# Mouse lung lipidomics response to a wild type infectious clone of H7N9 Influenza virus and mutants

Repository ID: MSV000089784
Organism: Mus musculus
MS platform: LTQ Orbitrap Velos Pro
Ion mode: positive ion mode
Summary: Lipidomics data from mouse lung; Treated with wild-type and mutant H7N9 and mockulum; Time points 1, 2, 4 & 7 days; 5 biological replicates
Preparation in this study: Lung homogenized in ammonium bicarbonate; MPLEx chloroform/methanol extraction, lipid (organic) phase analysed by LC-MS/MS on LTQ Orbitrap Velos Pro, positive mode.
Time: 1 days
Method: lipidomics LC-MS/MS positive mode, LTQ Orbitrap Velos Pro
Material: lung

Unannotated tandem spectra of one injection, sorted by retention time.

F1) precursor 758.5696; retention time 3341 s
strong (>30%): 184.0108 698.5492 699.5411
medium (5-30%): 574.5287 575.5258 697.5607
weak (<5%): 185.0407 740.6575

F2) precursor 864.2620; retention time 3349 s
strong (>30%): 355.0171 429.1711 445.1577 782.5861 815.1309
medium (5-30%): 184.0357 281.0110 341.0737 355.9360 371.1387 447.1762 503.0939 519.2034 577.1536 678.7445 804.6625 829.2727 846.5992

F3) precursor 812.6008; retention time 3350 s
strong (>30%): 183.9638 627.5708
medium (5-30%): 184.9826 185.9891
weak (<5%): 605.6143 671.6628 753.6095 794.6918

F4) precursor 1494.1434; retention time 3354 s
strong (>30%): 734.5898 760.6208
medium (5-30%): 748.6251 774.6410 917.6978 943.7977 1435.1429
weak (<5%): 761.6492

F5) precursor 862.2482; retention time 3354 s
strong (>30%): 184.0689 341.0161 355.0126 371.0496 429.0330 445.1830
medium (5-30%): 185.0093 266.9182 280.9646 447.1021 519.2106 676.6329 677.6691 775.5701 802.0508 802.7241 843.6394 844.6814

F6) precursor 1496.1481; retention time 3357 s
strong (>30%): 734.6428 735.6254 736.6230 760.6353 761.6295 762.6375
medium (5-30%): 748.6255 749.7495 750.6156 774.6316 775.6657 776.6967 918.7401 944.7753 945.8209 1437.2522
weak (<5%): 919.7778 943.7371

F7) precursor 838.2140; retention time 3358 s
strong (>30%): 183.9873 343.0027 357.0470 371.0924 372.0781 373.0682 374.0782 431.1589 446.1240 447.1320 448.1091 449.1422 652.5989 653.5966
medium (5-30%): 184.9714 432.1192 433.1024 445.1477

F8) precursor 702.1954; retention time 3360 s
strong (>30%): 237.0348 238.0263 239.0285
medium (5-30%): 206.9810 311.0800 312.0854 313.0612 387.0786 561.5522 685.1431
weak (<5%): 208.1078 209.0210 355.0210 357.0104 385.1705 431.0488 683.5955 684.5056

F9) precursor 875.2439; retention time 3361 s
strong (>30%): 292.0949 815.7042 856.8169 857.7216
medium (5-30%): 184.0664 478.5667 550.2709 576.4089 635.3080 690.8110 756.5703 758.5021 768.5632 811.9264 814.5623 816.6500 830.0608 858.8787

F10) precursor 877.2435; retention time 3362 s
strong (>30%): 299.9023 478.4902 504.4846 505.5443 534.4071 560.3557 760.7108 817.6669 842.8335 859.7323
medium (5-30%): 479.3784 561.2571 577.7081 735.6128 821.6411 834.5510 841.6379 858.8302

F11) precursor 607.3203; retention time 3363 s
strong (>30%): 279.1143 280.1176 281.1203 607.3211
medium (5-30%): 223.0517 224.0550 241.0627 242.0659 297.1249 298.1283 299.1309 337.1828 343.0855 344.0886 345.0921 362.1006 495.1969 551.2571

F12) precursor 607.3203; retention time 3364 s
strong (>30%): 279.0759 280.0622 335.1688 336.1534 337.1404 494.1954 495.2019 550.2717 551.2793
medium (5-30%): 223.0013 241.0129 271.1577 272.1678 273.1413 281.0712 297.0670 298.0885 354.1519

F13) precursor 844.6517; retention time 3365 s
strong (>30%): 659.6312 703.6775 785.5465 826.8147
medium (5-30%): 183.9640 784.5557 786.7185 788.4674
weak (<5%): 506.3929 588.4866 626.4711 661.6089 746.6707 756.8466 799.6798 800.8180 801.6591 826.1754

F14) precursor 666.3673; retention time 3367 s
strong (>30%): 509.1845 621.3099
medium (5-30%): 184.0730 223.0517 271.2056 279.1144 283.2632 309.2783 335.1770 433.1538 453.1227 565.2478
weak (<5%): 215.1431 311.2950

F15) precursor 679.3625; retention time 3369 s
strong (>30%): 184.0731
medium (5-30%): 185.0768 493.2508 511.2578 549.3135 605.3745
weak (<5%): 124.9987 186.9822 287.9095 306.7499 339.1311 346.7684 356.3848 476.9738 516.1338 626.4335 648.4872 650.4973

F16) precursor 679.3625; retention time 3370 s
strong (>30%): 183.9821 623.4326 633.5938 634.6976 661.5072
medium (5-30%): 567.2553 605.4507 615.7036 616.6505 637.3564 660.5786 662.4286
weak (<5%): 185.0001 524.2003 581.5133 607.4938 619.5157 635.5671

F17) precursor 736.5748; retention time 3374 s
strong (>30%): 184.0732
medium (5-30%): 185.0768 186.0776
weak (<5%): 124.9998

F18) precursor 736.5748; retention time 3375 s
strong (>30%): 184.0217
medium (5-30%): 185.0375 186.0299

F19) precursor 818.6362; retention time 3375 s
strong (>30%): 760.6438
medium (5-30%): 184.0031 633.7101 677.5380
weak (<5%): 355.1151 503.0398 741.2512 759.5791 761.6312 775.6099

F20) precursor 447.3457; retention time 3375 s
strong (>30%): 141.0405 289.0969
medium (5-30%): 85.0871 99.0689 148.9577 307.1418
weak (<5%): 431.0607

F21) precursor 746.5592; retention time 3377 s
strong (>30%): 605.5823
medium (5-30%): 183.9757 577.5674 603.6027 604.6008 703.5182
weak (<5%): 184.9819 606.4872 728.6398

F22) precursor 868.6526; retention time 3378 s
strong (>30%): 683.7451 810.7061
medium (5-30%): 584.6306 783.6421 809.8126 811.6912 850.7921
weak (<5%): 476.5256 497.4348 504.5095 551.6474 556.4288 560.4614 727.7085 757.7465 796.4347 826.8086 851.5521

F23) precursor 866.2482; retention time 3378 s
strong (>30%): 355.1290 356.1129 357.1056 373.1938 431.1356 447.1805 681.6669 783.8224 784.7465 806.6237 807.6815 808.8013 817.2340 831.3070 848.6842
medium (5-30%): 371.1156 374.1385 432.2072

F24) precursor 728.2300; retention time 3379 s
strong (>30%): 364.2402 365.2635 587.5789
medium (5-30%): 363.2401 366.3105 391.3307 586.6869 668.5886 669.5139 709.6292 710.6729
weak (<5%): 183.9819 389.3379 390.3346 545.5253 577.1039 630.6890 651.3164

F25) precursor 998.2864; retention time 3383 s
strong (>30%): 355.1752 503.1060 963.3459 979.8992 981.0533
medium (5-30%): 281.1052 370.1612 371.0371 429.1898 445.2537 696.8019 729.1589 742.2957 756.7009 790.5626 832.2144 939.7524 962.6747

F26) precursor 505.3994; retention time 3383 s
strong (>30%): 109.1014 141.0984 149.0446 163.0153 184.0728 188.1787 202.8987 236.1743 404.2068 447.2891
medium (5-30%): 97.1006 283.0613

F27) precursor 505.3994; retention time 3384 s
strong (>30%): 447.2926 460.3221 487.4595
medium (5-30%): 221.2061 281.0579 282.1075 282.9834 343.0031 417.1180 445.4056 446.3407 449.4621 459.6549 469.4795 476.1904 488.3777 489.1207 497.1071

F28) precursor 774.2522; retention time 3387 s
strong (>30%): 649.5901 731.5638
medium (5-30%): 184.0187 355.0842 371.1312 385.3124 386.2667 390.2981 429.1060 445.1027 633.5890 650.5844 651.6017 714.5669 730.7048
weak (<5%): 281.0266 509.3109 756.6396

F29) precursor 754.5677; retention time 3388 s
strong (>30%): 389.3054 390.3089 391.3120
medium (5-30%): 146.9819 266.2844 267.2876 364.2615 365.2648 366.2669 549.4850 571.4697 613.5579 695.4460
weak (<5%): 93.0700 95.0857 121.1014 184.0732 695.5485

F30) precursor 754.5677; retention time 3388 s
strong (>30%): 364.2737 365.2719 366.2722 390.3232 391.3224 613.6052 695.5304 736.6313
medium (5-30%): 389.3277 694.6044
weak (<5%): 266.2756 267.2519 392.3015 571.5323 735.6593

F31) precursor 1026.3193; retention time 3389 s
strong (>30%): 398.1977 970.6984 971.6808
medium (5-30%): 281.0823 282.1504 342.0961 355.0194 399.2991 429.1277 430.1017 503.2076 586.3922 734.5144 752.5286 808.5726 809.6588 964.4335 1008.9977

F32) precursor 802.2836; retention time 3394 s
strong (>30%): 183.9518 390.2487 416.2528 742.5189 743.5144 744.5605 758.6342 783.6134 784.6226
medium (5-30%): 354.9969 371.0714 387.2823 413.3710 414.3099 445.1494 660.6011 661.6493 759.5656

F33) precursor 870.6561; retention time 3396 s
strong (>30%): 184.0084 685.6920 729.6958 811.6639 812.6932 852.6923
medium (5-30%): 305.9736 586.3911 629.6287 649.5374 676.6407 781.9730 788.6740 789.6726 808.6823 810.7474 814.6256 827.5258

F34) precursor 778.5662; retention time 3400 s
strong (>30%): 386.3224 389.3535 390.3104 392.3292 393.3266 394.2870 760.6385
medium (5-30%): 385.3258 387.3387 391.2691 637.7286 759.6595
weak (<5%): 184.1160 295.3168 388.3350 394.9086 734.6415

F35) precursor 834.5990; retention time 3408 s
strong (>30%): 184.0078 774.5756 775.5574
medium (5-30%): 355.0733 371.0864 429.0730 445.1431 649.5173 650.5834 651.5847 773.6849 776.5768
weak (<5%): 267.0680 340.9997 711.5428 747.5950 816.5941

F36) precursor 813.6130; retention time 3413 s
strong (>30%): 184.0174
medium (5-30%): 185.0005 185.9870 813.6146
weak (<5%): 753.6226

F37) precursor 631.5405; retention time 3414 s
strong (>30%): 613.6545
medium (5-30%): 267.2816 268.2977 289.3407 342.4083 345.2984 346.3622 347.3641 378.3940 543.3470 557.5731 571.8490 573.6663 586.5860 588.8593 595.6977 612.7433 614.6016

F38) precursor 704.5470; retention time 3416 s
strong (>30%): 184.0733 339.2897 340.2932 341.2958
medium (5-30%): 185.0769 266.2840 267.2874 313.2741 314.2772 315.2799 364.2615 365.2645 366.2672
weak (<5%): 95.0858 135.1168 268.2912 391.2807 686.5403

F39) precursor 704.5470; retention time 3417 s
strong (>30%): 364.2679 365.2466 366.2245 686.5576
medium (5-30%): 183.9937 339.2630 340.2681 341.2794 390.2686 391.2592 392.2520
weak (<5%): 313.3586 314.2564 366.8664 563.6133

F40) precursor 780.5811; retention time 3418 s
strong (>30%): 390.3342 391.3031 392.2868
medium (5-30%): 389.3516 394.3267 639.6515 721.5358 762.6627
weak (<5%): 184.0496 393.3238 395.3345 597.5762 761.6588

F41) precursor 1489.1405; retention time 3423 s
strong (>30%): 681.6071 698.4546 703.5767 732.4578 757.7087 786.8247 910.6415 969.7316 1130.2211 1160.0283 1233.0569 1415.3350
medium (5-30%): 755.7041 769.7407 1043.9419 1156.6675 1332.9003 1471.7788

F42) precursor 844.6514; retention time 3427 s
strong (>30%): 659.6935 786.6777
medium (5-30%): 184.0552 682.7554 703.7047 784.6042 785.6389 801.6654 826.8591
weak (<5%): 559.4583 580.4717 658.7521 660.6001 757.1453 782.9595 787.7469 799.8562 826.2008

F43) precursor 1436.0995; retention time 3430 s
strong (>30%): 718.6687
medium (5-30%): 678.8523 734.8000 845.7933 858.9518 877.5839 883.8827 1151.9375 1154.0989 1355.1981 1373.2924 1404.1917 1418.1917
weak (<5%): 625.7834 825.3254 937.8025 1332.1840 1376.9189

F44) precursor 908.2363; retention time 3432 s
strong (>30%): 285.0096 299.0620 305.9804 341.0180 355.0698 359.0287
medium (5-30%): 104.1072 149.0449 184.0737 223.0634 225.0424 266.9997 281.0513 429.0880
weak (<5%): 167.0553 297.0810 371.1007 506.3620

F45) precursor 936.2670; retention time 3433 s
strong (>30%): 223.1063 341.0471 355.1439 370.9785 429.2267 445.1385 519.2369 729.4556 854.7570 876.6473 900.8024 917.8894 918.8021
medium (5-30%): 481.4152 639.1881 713.4244 878.7799 919.8069

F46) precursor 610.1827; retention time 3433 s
strong (>30%): 221.0846 285.0101 355.0703
medium (5-30%): 149.0451 167.0556 239.0952 266.9994 281.0517 299.0623 344.9771 356.0710 400.9855 415.0374 418.9960
weak (<5%): 222.0848 225.0431 283.2639 286.0101

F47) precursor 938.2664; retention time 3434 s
strong (>30%): 255.2603 281.1765 283.9384 355.2811 356.1617 372.1644 430.0068 433.5221 447.3817 602.5336 698.7531 730.3259 803.6316 850.6273 854.7555 878.7095 920.2327 920.9683

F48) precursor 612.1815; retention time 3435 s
strong (>30%): 221.0841 355.0697 356.0704 357.0674
medium (5-30%): 149.0448 222.0847 223.0804 239.0945 281.0511 283.0481 285.0096 286.0098 287.0065 299.0616 301.0586 402.9822 417.0348 420.9923

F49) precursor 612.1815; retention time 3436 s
strong (>30%): 355.0881 356.0772 357.0755
medium (5-30%): 221.0359 373.0962 579.1191 594.9797
weak (<5%): 222.0072 223.0577 281.0613 282.0230 283.0406 371.0779 372.1232

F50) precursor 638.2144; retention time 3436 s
strong (>30%): 355.1569 429.1660 518.9961 581.2921 582.2984 621.0594
medium (5-30%): 283.3319 284.1370 309.3750 310.3006 311.3757 329.3954 560.9623 575.5519 592.7422 593.6722 619.5614 621.9232

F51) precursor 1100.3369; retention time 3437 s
strong (>30%): 281.1299 355.0516 356.0326 429.0593 430.1536 503.1783 504.1630 1038.2896
medium (5-30%): 267.0639 282.0533 341.0993 342.1055 371.1647 372.1543 445.1761 446.1208 577.1113 1037.3865

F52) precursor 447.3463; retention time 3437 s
strong (>30%): 141.0600 289.0697
medium (5-30%): 85.1173 99.0862 307.1250
weak (<5%): 148.9166 431.0732

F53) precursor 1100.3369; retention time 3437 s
strong (>30%): 280.9996 355.0392 429.0567 503.0887 1037.3127
medium (5-30%): 266.9908 325.0894 341.0029 371.0779 415.1311 445.0781 519.2604 577.1074 1036.2537
weak (<5%): 248.9572 250.8987 264.9715 799.3038

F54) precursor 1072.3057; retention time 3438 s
strong (>30%): 1038.1926
medium (5-30%): 267.0035 281.0584 341.0261 355.0245 356.0034 371.0488 372.1948 429.0592 430.1187 445.0614 503.0781 504.1816 578.1299 1036.8748
weak (<5%): 282.1521 342.0052 520.1606

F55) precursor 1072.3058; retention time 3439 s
strong (>30%): 355.0569 429.1361 503.0817 1037.3192
medium (5-30%): 267.0325 281.0599 341.0101 371.1447 445.1552 577.2012 1021.3135 1036.0208
weak (<5%): 325.0386 415.1073 519.1069 1020.2208

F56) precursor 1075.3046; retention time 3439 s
strong (>30%): 1039.6537 1040.3715
medium (5-30%): 281.0949 342.0404 355.2128 356.2024 357.0167 358.0665 373.0698 429.1600 430.1827 431.1040 432.1909 503.0432 504.1328 505.0880 506.2066 817.5527

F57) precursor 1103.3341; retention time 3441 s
strong (>30%): 267.0482 281.1218 355.1812 356.0986 357.0895 429.2351 430.3986 431.1525 446.2042 503.3797 504.2585 505.1241 1039.6436 1040.3892
medium (5-30%): 283.2065 341.1287 341.9753 506.1574

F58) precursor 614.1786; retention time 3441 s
strong (>30%): 287.0067 357.0677 358.0682 359.0655
medium (5-30%): 149.0449 151.0417 221.0843 222.0852 223.0807 241.0914 283.0487 285.0098 286.0099 288.0070 301.0588 355.0701 356.0706 404.9787

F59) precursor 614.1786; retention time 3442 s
strong (>30%): 357.1070 358.0875 359.0721
medium (5-30%): 223.0617 283.0644 355.1022 356.1163 373.1161 581.1937 597.1742
weak (<5%): 221.0929 285.0498 359.7287 374.0993 375.1511

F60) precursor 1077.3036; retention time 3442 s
strong (>30%): 1041.6718 1042.3090
medium (5-30%): 281.0649 283.0805 343.1244 355.0783 356.1272 357.0402 358.0612 359.0752 429.1934 430.1711 431.1016 432.0892 448.1568 503.1530 505.1952 506.1711
